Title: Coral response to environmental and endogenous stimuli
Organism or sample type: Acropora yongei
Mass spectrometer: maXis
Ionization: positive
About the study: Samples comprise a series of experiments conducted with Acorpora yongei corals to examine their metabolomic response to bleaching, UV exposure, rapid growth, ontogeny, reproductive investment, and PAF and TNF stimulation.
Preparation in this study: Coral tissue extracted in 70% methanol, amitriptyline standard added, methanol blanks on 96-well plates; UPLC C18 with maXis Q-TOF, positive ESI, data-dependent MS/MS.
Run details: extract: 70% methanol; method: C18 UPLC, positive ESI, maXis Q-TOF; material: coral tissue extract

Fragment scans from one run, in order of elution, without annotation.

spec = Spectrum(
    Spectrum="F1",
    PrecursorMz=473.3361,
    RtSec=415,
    ions=[(105.9446,85),(107.9636,92),(138.1372,74),(184.0733,75),(192.1549,92),(200.9572,71),(245.1753,85),(262.9556,100),(284.1122,82),(301.1425,71),(311.1462,85),(313.2243,85),(343.1550,71),(361.3170,97),(365.1478,71),(392.1192,86),(409.1472,85),(460.2569,72)]
)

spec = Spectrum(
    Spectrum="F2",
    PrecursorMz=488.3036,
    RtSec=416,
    ions=[(120.9675,9),(145.9984,7),(176.9925,63),(195.0025,14),(365.3043,9),(427.2561,6),(445.2703,100),(446.2714,27),(447.2786,5)]
)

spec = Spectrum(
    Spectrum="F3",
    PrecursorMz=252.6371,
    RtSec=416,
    ions=[(118.9226,46),(121.0291,20),(135.0093,19),(136.9314,100),(154.9413,60),(172.9508,56),(174.9473,18),(176.9614,27),(180.9735,20),(195.1740,18),(195.9560,18),(198.9692,19),(209.1358,21),(213.0799,19),(219.1769,19),(231.0026,21),(232.9242,18),(243.0923,20)]
)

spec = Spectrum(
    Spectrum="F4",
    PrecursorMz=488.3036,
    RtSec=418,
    ions=[(119.0103,5),(120.9645,11),(145.9955,8),(170.9562,5),(176.9927,74),(184.0656,5),(195.0031,26),(235.0645,5),(303.1426,4),(354.0013,5),(365.2996,12),(427.2563,14),(428.2590,7),(445.2681,100),(446.2744,36),(446.3206,6),(447.2764,13),(466.2632,5)]
)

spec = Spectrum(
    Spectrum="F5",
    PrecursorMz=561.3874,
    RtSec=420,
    ions=[(120.9633,13),(165.1743,14),(173.1015,12),(176.0940,11),(195.0038,12),(219.9168,11),(223.9578,12),(232.9270,11),(235.1434,12),(283.0031,13),(359.2056,11),(366.3125,13),(375.1795,13),(410.1906,13),(412.2367,11),(487.2800,15),(559.3005,13),(561.3938,100)]
)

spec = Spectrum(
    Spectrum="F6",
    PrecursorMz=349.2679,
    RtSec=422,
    ions=[(94.0455,6),(109.0665,6),(109.0998,6),(123.0802,26),(133.1036,5),(135.1178,9),(145.1002,9),(151.1496,5),(161.1327,6),(173.1329,11),(179.1425,100),(180.1498,22),(193.1578,10),(219.2180,6),(224.9865,5),(291.2480,5),(293.2117,14),(349.2654,7)]
)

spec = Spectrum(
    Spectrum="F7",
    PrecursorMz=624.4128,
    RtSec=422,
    ions=[(107.9668,11),(140.1113,10),(184.0739,100),(222.1596,13),(224.1068,25),(226.9533,12),(235.1343,11),(237.0485,12),(280.8945,10),(293.1121,11),(327.1942,10),(381.1666,10),(381.2559,13),(420.9577,12),(480.3638,16),(615.3701,10),(622.0479,10),(624.4088,26)]
)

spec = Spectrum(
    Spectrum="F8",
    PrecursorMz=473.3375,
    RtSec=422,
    ions=[(121.0969,15),(127.0843,15),(134.1089,14),(134.9976,13),(169.0332,15),(189.1215,9),(200.9540,26),(222.9107,11),(242.9122,11),(289.1562,10),(324.8729,11),(327.2122,11),(357.1830,12),(383.0728,10),(403.1754,11),(406.2422,9),(431.3432,9),(473.3420,100)]
)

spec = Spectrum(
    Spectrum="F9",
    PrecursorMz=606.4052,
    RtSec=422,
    ions=[(175.9593,11),(184.0730,100),(185.0756,11),(216.0618,13),(252.0757,11),(338.9250,11),(339.1779,12),(340.9100,10),(383.2948,9),(393.2196,13),(418.8289,9),(425.3626,9),(469.9568,10),(473.2024,13),(494.2061,18),(517.1808,10),(603.4223,18),(606.4111,17)]
)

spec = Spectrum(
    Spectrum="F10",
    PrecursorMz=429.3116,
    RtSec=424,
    ions=[(109.9599,16),(119.0882,17),(141.0905,13),(149.1352,13),(158.9627,14),(184.0732,18),(226.9518,15),(238.0820,11),(241.0143,14),(250.9330,17),(258.9050,12),(268.0628,12),(310.3498,21),(357.1659,14),(369.2050,12),(369.2740,14),(387.2124,15),(429.3171,100)]
)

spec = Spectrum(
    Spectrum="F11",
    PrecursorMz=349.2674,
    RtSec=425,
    ions=[(107.0885,45),(117.0684,18),(123.0791,100),(131.0883,18),(133.1057,22),(134.1017,23),(137.0935,18),(141.0550,20),(158.1002,24),(175.1495,20),(179.1811,22),(183.1266,17),(189.1239,22),(195.0289,18),(206.1586,18),(293.2079,40),(328.8806,19),(349.2681,20)]
)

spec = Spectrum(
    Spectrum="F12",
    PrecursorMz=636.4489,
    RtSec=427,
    ions=[(124.9974,10),(151.0320,11),(158.9598,9),(164.0737,9),(184.0730,100),(226.9521,22),(231.1322,13),(267.1740,10),(292.1587,12),(298.8811,10),(301.1458,13),(305.2000,11),(325.1884,10),(366.8839,12),(436.3669,10),(481.1575,11),(523.8183,10),(636.4572,27)]
)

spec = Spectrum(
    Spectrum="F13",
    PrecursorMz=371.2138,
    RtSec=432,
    ions=[(119.0805,15),(121.1076,17),(140.9628,16),(147.1151,16),(161.0945,15),(164.0838,17),(167.0645,15),(171.0779,17),(177.1569,21),(184.0947,23),(187.1504,16),(193.8966,16),(245.1127,100),(246.1167,37),(259.0489,15),(331.1872,15),(331.2488,18),(337.1316,16)]
)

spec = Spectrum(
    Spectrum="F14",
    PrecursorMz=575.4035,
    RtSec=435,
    ions=[(158.9699,13),(172.9626,14),(249.1613,13),(301.2862,28),(307.2827,13),(319.3010,12),(334.8775,14),(347.2592,14),(349.0937,11),(370.2001,11),(393.3336,26),(407.2332,11),(417.3109,16),(425.2639,12),(503.3347,12),(507.2222,11),(513.3431,13),(575.4116,100)]
)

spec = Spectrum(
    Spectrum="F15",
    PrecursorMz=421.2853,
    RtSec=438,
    ions=[(152.9432,17),(155.0473,13),(157.0236,13),(169.0227,25),(220.9330,14),(241.0791,12),(255.1211,20),(307.2058,24),(332.1986,12),(353.2072,31),(354.2084,13),(369.2777,17),(375.1483,13),(385.2617,14),(403.2783,100),(404.2813,27),(406.2658,12),(415.3210,14)]
)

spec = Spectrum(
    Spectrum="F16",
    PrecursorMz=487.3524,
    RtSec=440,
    ions=[(152.0193,31),(214.9954,35),(310.1606,31),(317.1320,30),(325.1275,31),(351.1941,39),(353.2099,32),(367.1907,100),(368.1932,45),(397.2551,31),(403.2838,98),(404.2869,66),(404.8834,34),(437.1324,34),(443.2828,36),(443.3499,34),(448.2325,48),(485.3051,38)]
)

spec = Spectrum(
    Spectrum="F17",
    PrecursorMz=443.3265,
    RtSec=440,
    ions=[(87.0384,65),(148.9094,90),(171.0053,67),(206.0189,65),(232.1228,85),(244.0113,87),(247.0486,93),(272.9169,68),(287.0955,90),(294.9685,82),(304.0887,70),(309.1276,62),(310.8831,72),(323.2320,90),(332.8957,95),(356.7543,70),(411.2351,100),(436.8661,65)]
)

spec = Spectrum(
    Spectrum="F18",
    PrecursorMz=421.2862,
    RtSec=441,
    ions=[(121.1056,11),(131.0862,11),(146.9777,12),(149.0235,13),(195.0986,11),(196.1702,11),(338.2033,12),(353.2151,15),(354.2063,11),(385.2734,18),(386.2770,12),(387.2085,11),(388.2509,20),(401.2872,24),(403.2812,100),(403.3589,12),(404.2788,43),(404.3547,12)]
)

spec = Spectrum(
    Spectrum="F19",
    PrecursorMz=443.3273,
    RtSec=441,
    ions=[(127.0259,7),(152.0757,7),(163.0175,6),(168.9373,7),(183.1025,7),(184.0715,15),(189.1214,7),(220.9301,7),(231.0536,7),(243.0888,9),(261.1225,10),(280.8910,7),(296.0905,7),(355.2296,6),(357.2730,7),(394.2342,6),(411.2430,7),(443.3339,100)]
)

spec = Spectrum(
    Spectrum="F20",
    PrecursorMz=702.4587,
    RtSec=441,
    ions=[(184.0728,100),(185.0706,10),(186.0767,8),(226.9556,14),(239.9650,8),(240.1284,8),(300.0589,8),(301.1355,9),(305.1096,10),(353.2070,15),(354.2101,10),(426.2699,10),(483.3558,9),(590.3478,9),(633.4357,9),(699.3962,9),(700.9444,11),(702.4669,27)]
)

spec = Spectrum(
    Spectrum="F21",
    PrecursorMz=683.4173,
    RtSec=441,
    ions=[(184.0700,27),(186.1473,11),(223.0948,12),(226.9458,15),(243.9335,12),(244.0920,14),(327.2444,13),(330.9115,12),(352.2091,13),(353.1210,11),(353.2071,100),(354.2119,20),(355.2071,14),(381.2478,11),(403.2710,11),(408.8774,11),(614.7921,11),(681.4984,11)]
)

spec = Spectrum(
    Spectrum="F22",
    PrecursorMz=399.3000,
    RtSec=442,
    ions=[(91.0531,68),(98.1084,83),(114.0967,72),(121.0990,68),(123.0824,71),(125.0953,71),(135.1154,45),(137.1285,66),(172.1182,74),(184.0705,47),(194.9333,71),(204.9233,39),(243.9179,62),(254.0986,51),(267.1317,100),(287.1358,67),(307.2338,43),(397.3540,43)]
)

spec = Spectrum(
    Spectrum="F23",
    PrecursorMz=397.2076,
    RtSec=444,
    ions=[(101.9497,75),(113.0955,69),(135.0761,74),(158.0728,94),(177.0855,69),(189.0173,81),(193.1824,100),(194.9342,75),(200.9063,84),(212.9545,56),(213.9664,62),(269.0673,68),(313.3369,60),(323.2175,100),(382.1809,84),(387.2711,56),(395.1988,63),(395.2423,57)]
)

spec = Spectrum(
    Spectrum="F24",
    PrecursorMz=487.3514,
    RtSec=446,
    ions=[(135.0044,16),(176.9902,11),(197.1219,15),(197.9778,11),(214.8961,14),(232.0832,14),(235.0486,10),(279.1625,13),(285.2235,14),(295.8337,10),(309.8521,12),(331.2273,14),(357.2429,10),(368.9108,10),(369.2054,19),(372.8968,13),(378.8037,11),(487.3581,100)]
)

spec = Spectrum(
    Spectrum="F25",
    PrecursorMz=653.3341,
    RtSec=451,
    ions=[(128.0664,9),(415.1830,9),(531.3239,12),(535.8287,9),(557.3090,10),(561.2799,10),(562.2918,11),(575.3158,34),(576.3153,11),(577.3450,9),(591.3501,12),(593.3159,21),(610.3834,10),(618.3250,11),(635.3234,25),(636.3258,11),(637.3516,14),(653.3436,100)]
)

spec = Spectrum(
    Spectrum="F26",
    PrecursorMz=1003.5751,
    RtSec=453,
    ions=[(164.0804,25),(181.0849,8),(193.0837,7),(215.1038,7),(215.1393,16),(216.1405,5),(217.1160,6),(243.9334,5),(245.1128,34),(246.1198,8),(355.2221,20),(356.2230,6),(372.3819,6),(373.2355,100),(374.2381,27),(375.2350,9),(653.3455,13),(654.3436,9)]
)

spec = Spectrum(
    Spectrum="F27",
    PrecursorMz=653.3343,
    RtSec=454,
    ions=[(146.9800,9),(158.9723,17),(226.9569,9),(275.7250,9),(413.2269,10),(475.5208,11),(531.3163,16),(532.3323,10),(550.3356,13),(561.2805,16),(562.2925,15),(575.3124,38),(577.3188,9),(593.3262,24),(610.3694,10),(635.3333,38),(636.3338,23),(653.3412,100)]
)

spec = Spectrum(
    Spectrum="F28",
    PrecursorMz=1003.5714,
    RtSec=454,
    ions=[(133.0599,14),(164.0797,23),(167.0646,16),(192.1659,18),(193.0811,41),(214.1353,15),(215.1384,14),(245.1095,16),(288.9214,14),(294.9341,16),(355.2219,36),(356.2325,17),(373.2355,100),(374.2387,43),(375.2948,13),(385.2685,15),(619.8404,14),(655.3532,14)]
)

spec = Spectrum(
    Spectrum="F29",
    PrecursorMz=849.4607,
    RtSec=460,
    ions=[(184.0715,23),(221.1163,14),(226.9483,19),(287.1254,15),(362.9261,18),(378.9118,15),(398.9055,14),(430.9334,14),(436.0423,14),(437.8935,16),(451.2410,14),(453.2132,16),(598.7762,14),(631.3381,14),(847.4338,25),(847.5096,14),(847.5826,16),(849.4731,100)]
)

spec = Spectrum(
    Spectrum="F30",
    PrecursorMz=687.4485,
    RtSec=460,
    ions=[(184.0723,43),(185.0761,9),(200.9485,13),(223.9217,13),(319.2011,15),(329.2560,11),(353.2104,10),(355.2212,100),(356.2263,29),(357.2239,10),(362.9298,16),(379.2295,11),(379.8499,12),(387.1650,10),(491.3292,12),(550.8769,11),(571.7493,11),(628.4039,10)]
)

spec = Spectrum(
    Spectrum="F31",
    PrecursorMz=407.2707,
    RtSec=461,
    ions=[(134.9395,13),(135.1199,16),(149.0237,18),(152.0731,17),(159.1227,16),(161.1349,15),(175.1547,16),(179.1423,15),(191.1793,15),(272.8868,20),(281.1675,16),(295.1494,29),(296.1562,21),(324.8902,12),(389.3020,13),(393.1952,13),(404.6544,14),(407.2733,100)]
)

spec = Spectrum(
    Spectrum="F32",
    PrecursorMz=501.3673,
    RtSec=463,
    ions=[(158.9633,100),(210.1901,55),(226.9476,65),(231.0959,42),(260.9489,42),(277.1048,47),(299.2012,82),(301.1458,46),(302.2209,57),(302.9374,50),(332.1589,54),(337.0150,55),(368.0360,38),(404.3188,46),(441.2821,48),(455.1646,45),(462.3255,51),(485.3355,43)]
)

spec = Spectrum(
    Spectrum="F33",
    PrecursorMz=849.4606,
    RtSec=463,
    ions=[(123.0736,10),(158.9648,18),(184.0715,18),(288.9201,12),(332.9355,12),(347.2555,10),(371.2347,16),(373.2351,11),(410.1904,15),(414.8711,10),(441.8800,10),(508.8729,11),(515.2587,10),(527.6422,10),(718.4983,13),(846.5596,12),(846.6661,11),(849.4657,100)]
)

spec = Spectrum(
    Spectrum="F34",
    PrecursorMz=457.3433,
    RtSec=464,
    ions=[(107.9760,9),(158.9624,10),(169.1056,7),(175.1129,9),(184.0706,7),(193.1217,8),(194.9374,8),(195.0347,9),(215.0770,9),(220.9361,7),(222.9433,8),(270.0934,10),(274.9062,9),(276.9359,10),(302.0653,8),(331.2112,8),(374.1855,10),(457.3482,100)]
)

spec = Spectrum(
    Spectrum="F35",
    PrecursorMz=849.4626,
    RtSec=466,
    ions=[(158.9581,28),(184.0786,30),(226.9556,29),(270.9641,24),(372.8853,25),(389.2279,21),(395.2424,21),(398.8947,21),(433.7227,23),(448.9235,33),(509.8699,25),(510.2205,25),(513.9404,22),(629.8744,27),(662.4865,24),(782.6843,21),(846.5618,26),(849.4739,100)]
)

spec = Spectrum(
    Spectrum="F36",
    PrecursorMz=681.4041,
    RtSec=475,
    ions=[(184.0741,16),(226.9520,23),(243.1510,15),(297.2013,15),(350.2401,16),(399.2410,15),(468.3016,17),(510.9630,15),(527.3253,41),(528.3240,24),(589.3399,16),(604.3772,15),(621.3668,19),(621.4007,25),(622.3974,16),(663.4112,25),(677.9380,15),(681.4131,100)]
)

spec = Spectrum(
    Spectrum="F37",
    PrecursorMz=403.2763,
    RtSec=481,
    ions=[(115.0532,11),(121.0246,14),(161.0543,15),(162.9439,14),(180.1523,12),(200.9487,11),(249.1739,11),(261.2190,10),(273.1452,25),(274.1448,13),(275.2231,10),(283.2541,10),(308.2324,11),(360.2781,13),(363.2852,32),(364.2941,11),(385.2729,100),(386.2763,55)]
)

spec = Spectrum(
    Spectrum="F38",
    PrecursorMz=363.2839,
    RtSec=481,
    ions=[(109.0652,6),(123.0814,23),(137.0956,5),(179.1426,100),(180.1466,12),(363.2880,7)]
)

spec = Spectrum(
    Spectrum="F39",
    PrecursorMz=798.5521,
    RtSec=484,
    ions=[(158.9597,8),(184.0723,100),(185.0712,14),(187.0851,10),(226.9501,26),(227.9554,9),(250.0856,10),(288.9122,11),(403.2695,11),(419.2613,15),(420.2387,9),(421.9008,9),(458.8060,8),(525.8833,8),(533.3945,11),(754.5739,8),(763.5329,9),(780.5526,9)]
)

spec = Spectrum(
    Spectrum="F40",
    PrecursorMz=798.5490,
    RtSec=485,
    ions=[(184.0731,100),(185.0754,24),(227.0058,13),(244.9821,13),(311.9294,11),(331.2599,14),(363.0856,13),(375.9428,11),(378.3313,12),(417.2539,13),(422.2363,10),(601.4045,11),(602.3907,11),(755.0444,12),(763.5828,13),(780.5438,12),(796.5537,14),(796.6131,21)]
)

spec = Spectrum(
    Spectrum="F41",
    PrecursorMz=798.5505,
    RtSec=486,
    ions=[(158.9625,9),(184.0725,100),(184.1085,10),(185.0792,18),(226.9588,18),(242.9122,10),(399.2212,7),(413.2678,9),(453.9218,9),(458.8707,10),(476.8460,8),(511.9082,8),(608.8905,9),(764.5518,9),(778.5295,12),(779.5537,9),(780.5385,11),(780.6431,8)]
)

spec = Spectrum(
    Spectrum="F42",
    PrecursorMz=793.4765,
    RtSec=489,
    ions=[(117.0707,22),(131.0863,30),(145.1004,22),(158.9650,21),(159.1181,31),(184.0750,32),(203.1469,21),(226.9513,38),(229.1188,21),(283.2082,43),(284.2108,28),(331.2265,44),(333.2445,21),(377.2834,21),(631.4331,100),(632.4297,41),(632.4407,32),(633.4506,52)]
)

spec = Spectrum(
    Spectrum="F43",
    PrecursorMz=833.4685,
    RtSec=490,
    ions=[(105.1105,8),(119.0926,8),(126.0030,7),(184.0735,61),(185.0764,9),(211.1637,10),(338.9029,7),(357.0062,10),(363.8902,10),(451.3093,11),(569.8434,7),(679.2597,9),(715.4559,8),(785.4208,7),(812.6075,9),(830.5660,15),(831.6012,8),(833.4808,100)]
)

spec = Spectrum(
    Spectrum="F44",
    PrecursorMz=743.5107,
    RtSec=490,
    ions=[(107.9657,7),(184.0679,7),(220.1470,7),(234.9420,9),(239.0842,8),(268.9630,8),(310.2623,8),(323.1461,9),(336.9279,16),(382.4380,7),(383.2541,100),(384.2572,36),(385.2627,7),(511.2372,7),(565.9025,8),(584.4252,8),(644.8720,7),(651.8803,8)]
)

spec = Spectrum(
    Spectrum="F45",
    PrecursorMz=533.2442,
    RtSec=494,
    ions=[(174.9551,12),(223.1338,11),(303.1007,9),(349.2429,9),(456.3293,11),(461.1844,9),(476.2119,11),(478.2683,12),(500.2015,10),(505.2608,15),(506.2507,11),(514.2449,10),(515.2433,100),(516.2450,67),(516.3170,11),(517.2584,17),(530.3373,10),(531.3796,22)]
)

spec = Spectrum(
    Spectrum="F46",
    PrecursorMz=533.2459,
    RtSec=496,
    ions=[(119.0883,5),(255.1277,5),(262.9283,8),(339.8929,4),(475.2523,8),(476.2159,6),(486.1937,5),(489.2534,6),(490.2677,6),(505.2511,9),(506.2495,10),(515.2437,100),(516.2488,29),(517.2551,8),(518.2288,7),(519.2628,6),(530.4026,5),(531.3755,5)]
)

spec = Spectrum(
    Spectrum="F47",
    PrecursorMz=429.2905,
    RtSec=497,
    ions=[(125.1355,18),(140.9583,17),(158.9549,22),(158.9710,20),(158.9861,15),(187.1479,15),(215.1122,16),(226.9534,24),(251.1003,16),(302.0239,16),(315.0905,15),(317.1250,18),(321.2529,25),(326.2805,17),(377.2137,19),(390.1946,16),(411.2852,17),(427.3385,100)]
)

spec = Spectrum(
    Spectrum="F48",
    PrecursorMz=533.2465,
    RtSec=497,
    ions=[(158.9700,11),(200.9432,11),(215.0684,14),(244.9200,13),(262.9284,17),(263.1623,15),(329.2493,11),(345.1746,10),(431.4010,11),(473.2024,12),(477.2459,11),(490.2851,11),(501.2052,11),(505.2560,20),(515.2420,92),(516.2468,46),(519.4325,12),(533.2530,100)]
)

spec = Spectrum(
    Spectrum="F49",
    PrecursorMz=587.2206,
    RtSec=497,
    ions=[(107.9637,6),(170.9689,8),(217.0927,8),(226.9579,6),(246.9548,6),(289.1900,6),(301.2072,7),(315.1894,8),(387.2910,8),(451.2840,6),(453.1419,8),(457.1839,9),(529.2117,7),(543.2419,13),(559.2208,6),(574.1415,7),(585.1760,6),(587.2252,100)]
)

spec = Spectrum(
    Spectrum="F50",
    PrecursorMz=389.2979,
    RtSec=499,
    ions=[(100.0876,17),(119.0854,18),(123.0816,71),(132.9016,20),(139.1120,17),(145.0506,13),(149.0940,23),(157.0983,13),(159.1230,15),(161.1301,19),(177.1440,12),(179.0615,13),(179.1425,100),(180.1498,22),(203.1808,19),(206.1532,13),(247.2208,15),(301.2197,28)]
)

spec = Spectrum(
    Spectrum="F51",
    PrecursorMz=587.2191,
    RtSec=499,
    ions=[(132.9888,40),(207.0972,32),(226.9594,36),(239.1828,30),(251.1792,31),(299.1119,35),(302.2280,30),(381.1238,37),(411.1949,36),(450.2911,43),(484.2360,40),(511.2104,32),(526.8976,32),(527.2023,58),(528.2004,29),(543.2458,100),(543.7405,35),(569.2214,32)]
)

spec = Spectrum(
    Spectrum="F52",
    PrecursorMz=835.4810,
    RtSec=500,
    ions=[(106.9508,31),(184.0761,33),(199.1110,42),(217.0548,33),(226.9503,100),(334.2518,30),(358.7081,42),(362.9207,51),(363.1317,35),(429.2971,37),(430.9055,38),(437.1869,52),(543.3094,35),(775.5555,40),(778.5708,33),(832.6156,49),(833.5910,70),(833.6710,28)]
)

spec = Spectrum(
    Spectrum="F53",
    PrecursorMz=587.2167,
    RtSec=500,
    ions=[(115.0554,40),(135.0000,49),(155.0104,58),(200.9574,41),(226.9456,58),(309.1908,49),(431.1616,46),(483.2121,43),(484.2144,37),(511.2039,48),(525.3049,50),(527.2061,84),(528.1824,54),(529.2258,37),(543.2415,100),(544.2391,41),(549.1932,40),(571.4271,38)]
)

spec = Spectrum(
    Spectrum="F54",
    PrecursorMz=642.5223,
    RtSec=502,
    ions=[(145.0539,31),(179.1482,34),(217.2012,20),(218.9204,25),(230.1319,26),(232.9209,27),(240.1655,23),(285.9501,28),(306.8957,23),(326.8666,27),(370.8975,24),(375.2912,31),(377.2445,24),(378.9278,21),(390.8670,30),(429.0893,21),(535.2582,20),(642.5270,100)]
)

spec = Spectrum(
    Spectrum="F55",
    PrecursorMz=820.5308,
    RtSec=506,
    ions=[(333.1098,20),(343.0037,14),(366.9029,18),(400.8966,14),(412.1839,16),(422.8786,14),(431.9300,15),(438.2105,14),(440.8683,16),(441.8884,15),(513.2098,13),(614.1853,15),(637.4803,45),(638.4808,26),(761.4757,100),(762.4747,63),(763.4901,30),(783.9208,16)]
)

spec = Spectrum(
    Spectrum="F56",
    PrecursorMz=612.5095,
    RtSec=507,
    ions=[(105.0719,41),(135.0462,34),(147.0840,42),(171.1252,34),(179.0829,37),(195.1729,38),(227.1320,37),(233.1260,37),(239.1429,39),(247.1395,43),(249.1742,38),(257.2525,46),(289.1496,42),(297.2091,100),(298.2054,70),(299.2119,36),(351.2690,44),(554.3214,38)]
)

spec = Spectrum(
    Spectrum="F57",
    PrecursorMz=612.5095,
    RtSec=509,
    ions=[(111.1213,12),(121.0684,12),(190.0505,12),(195.1806,17),(200.9502,13),(203.9589,15),(239.2369,12),(249.2684,14),(258.1533,12),(297.2080,53),(297.2425,18),(298.2071,15),(333.1973,15),(356.2752,15),(369.1864,14),(380.2308,13),(609.2490,13),(612.5186,100)]
)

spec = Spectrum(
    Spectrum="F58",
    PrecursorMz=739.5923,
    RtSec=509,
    ions=[(140.0431,25),(158.9625,16),(163.1092,15),(175.9514,17),(200.9506,21),(259.9310,15),(294.9379,15),(352.9344,16),(363.9321,18),(380.2812,31),(381.2953,100),(381.3570,15),(382.3018,47),(472.9038,16),(499.9075,16),(612.8500,16),(617.4355,16),(735.4763,18)]
)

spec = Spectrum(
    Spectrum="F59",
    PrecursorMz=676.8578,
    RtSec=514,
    ions=[(176.1360,17),(200.9534,100),(244.9291,24),(266.9593,23),(268.9442,22),(309.2008,19),(311.1917,16),(314.3134,15),(323.2067,16),(336.9226,55),(339.1518,19),(362.8542,17),(404.9455,19),(411.4729,17),(430.9295,23),(514.9107,15),(617.4396,16),(650.8741,17)]
)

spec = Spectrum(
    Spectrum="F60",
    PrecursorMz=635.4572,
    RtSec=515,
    ions=[(119.0833,36),(123.0780,19),(143.0832,21),(161.1292,23),(171.1145,20),(174.9864,21),(184.0746,18),(200.9543,20),(226.9511,100),(265.1999,18),(267.2195,21),(304.9150,21),(308.1519,18),(311.2409,22),(348.2426,19),(351.2162,18),(361.2714,17),(543.4273,17)]
)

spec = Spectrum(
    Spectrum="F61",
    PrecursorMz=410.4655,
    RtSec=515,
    ions=[(123.9273,6),(130.9859,10),(161.0719,11),(184.0761,14),(186.2154,14),(192.9502,12),(279.2689,8),(309.2008,14),(339.1775,16),(343.1769,10),(368.1925,6),(393.2350,17),(408.1935,10),(408.4710,9),(410.4706,100)]
)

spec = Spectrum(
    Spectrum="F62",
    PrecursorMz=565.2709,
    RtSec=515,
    ions=[(158.9630,44),(189.1405,28),(219.1029,23),(226.9496,100),(236.1514,28),(262.1139,21),(277.1578,19),(283.1201,18),(289.2608,20),(352.1791,24),(362.9225,19),(382.8310,20),(453.9171,16),(476.2068,23),(477.2540,16),(499.2131,29),(547.3014,18),(548.2693,16)]
)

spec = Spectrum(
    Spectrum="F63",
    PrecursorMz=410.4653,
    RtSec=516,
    ions=[(150.1286,32),(159.1909,39),(184.0752,100),(187.2297,29),(193.0804,31),(219.1502,31),(231.9379,15),(236.2311,22),(242.2948,38),(267.0475,26),(279.1495,22),(326.7985,18),(371.1698,27),(372.2480,15),(375.1989,10),(375.2952,22)]
)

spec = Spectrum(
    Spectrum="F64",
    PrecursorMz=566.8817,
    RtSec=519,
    ions=[(158.9628,50),(161.0316,17),(181.1634,14),(220.9302,11),(226.9512,100),(245.2252,19),(296.8822,14),(323.1031,15),(381.3140,13),(385.2296,14),(393.7998,11),(431.2480,12),(465.2057,11),(511.3632,17),(563.3724,16),(565.1357,12),(565.2824,19),(565.3486,13)]
)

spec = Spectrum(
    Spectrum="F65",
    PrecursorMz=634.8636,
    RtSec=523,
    ions=[(158.9610,18),(200.9514,11),(221.1934,15),(226.9505,100),(228.9526,10),(278.1791,10),(291.2307,10),(294.1554,10),(294.9375,10),(353.2668,12),(362.9380,22),(363.9317,10),(383.8323,15),(419.3174,12),(521.3842,15),(573.1257,13),(575.4054,10),(632.4542,11)]
)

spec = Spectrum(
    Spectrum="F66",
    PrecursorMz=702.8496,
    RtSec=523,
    ions=[(158.9626,29),(160.9683,9),(190.0338,22),(225.8288,10),(226.9517,100),(238.8964,22),(294.9358,17),(295.9466,13),(362.9148,25),(430.8180,17),(430.9200,16),(461.3332,13),(556.8630,16),(589.8546,20),(624.8398,11),(696.8300,12),(699.3592,15),(699.6276,15)]
)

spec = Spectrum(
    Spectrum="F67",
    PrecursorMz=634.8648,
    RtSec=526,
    ions=[(131.0885,13),(158.9641,38),(175.1445,14),(193.1608,13),(226.9519,100),(227.9604,14),(249.8908,14),(267.2686,14),(294.9341,11),(295.1868,12),(362.9120,22),(364.9350,11),(369.3087,12),(502.8931,13),(531.3013,15),(598.4055,10),(598.4183,15),(632.4397,11)]
)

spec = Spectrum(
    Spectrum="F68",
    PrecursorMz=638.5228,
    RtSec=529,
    ions=[(90.9772,80),(111.1169,99),(113.9925,56),(151.1461,100),(158.9623,73),(166.9180,60),(226.1849,62),(226.9524,68),(294.9443,60),(295.1895,56),(302.9166,60),(318.0717,60),(336.9272,70),(354.2716,87),(367.1659,65),(437.9855,67),(550.3496,55),(601.3409,64)]
)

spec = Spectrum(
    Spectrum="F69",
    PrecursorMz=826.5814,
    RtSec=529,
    ions=[(184.0734,100),(185.0773,20),(186.0774,7),(200.9436,7),(221.1135,7),(226.9487,12),(269.1293,8),(352.9093,9),(362.9301,7),(404.9231,11),(488.9080,7),(621.5113,8),(651.3668,7),(764.5124,8),(808.5615,9),(808.5995,10),(809.5878,17),(823.5700,7)]
)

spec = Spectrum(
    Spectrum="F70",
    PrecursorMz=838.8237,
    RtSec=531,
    ions=[(158.9650,29),(184.0756,33),(200.9488,14),(226.9518,100),(273.0452,17),(294.9355,36),(310.9252,14),(362.4340,16),(362.9281,55),(363.7498,14),(363.9337,17),(404.9155,13),(430.9120,66),(498.8989,33),(566.8863,14),(823.5879,17),(834.5268,20),(836.7762,13)]
)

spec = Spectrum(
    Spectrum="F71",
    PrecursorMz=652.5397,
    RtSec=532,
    ions=[(136.0378,46),(158.9604,52),(174.9565,63),(179.1787,51),(189.1680,91),(190.1678,55),(212.0989,49),(225.9218,55),(226.9474,88),(294.9378,47),(309.2040,50),(310.1992,64),(310.9182,74),(378.9103,49),(381.3025,60),(394.2937,46),(430.9134,45),(650.5296,100)]
)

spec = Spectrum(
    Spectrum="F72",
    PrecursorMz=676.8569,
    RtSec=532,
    ions=[(158.9655,31),(200.1935,19),(200.9536,100),(201.9600,20),(226.9509,52),(262.9170,16),(270.9904,17),(336.9331,54),(337.9376,18),(362.9191,16),(378.2696,17),(404.9156,29),(534.4749,15),(615.4658,36),(615.5082,17),(642.4234,17),(644.5084,15),(653.4413,19)]
)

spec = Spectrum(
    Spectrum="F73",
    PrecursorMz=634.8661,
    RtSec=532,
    ions=[(158.9664,22),(226.7421,13),(226.9522,100),(231.1021,15),(267.1287,14),(294.9323,38),(295.1873,15),(330.9162,13),(354.2665,13),(362.9242,23),(363.9320,17),(367.8988,15),(439.1695,14),(439.2237,16),(515.8419,17),(557.4413,15),(564.8474,14),(599.4250,20)]
)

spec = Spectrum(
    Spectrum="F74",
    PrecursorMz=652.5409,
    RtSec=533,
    ions=[(135.0046,33),(158.9653,41),(165.1667,37),(174.9590,62),(175.9509,33),(179.1761,73),(207.1683,86),(208.1812,36),(226.9474,100),(228.1378,31),(242.9370,33),(243.9400,54),(267.2719,56),(310.9207,32),(378.9202,34),(391.0639,33),(404.9115,55),(624.8206,33)]
)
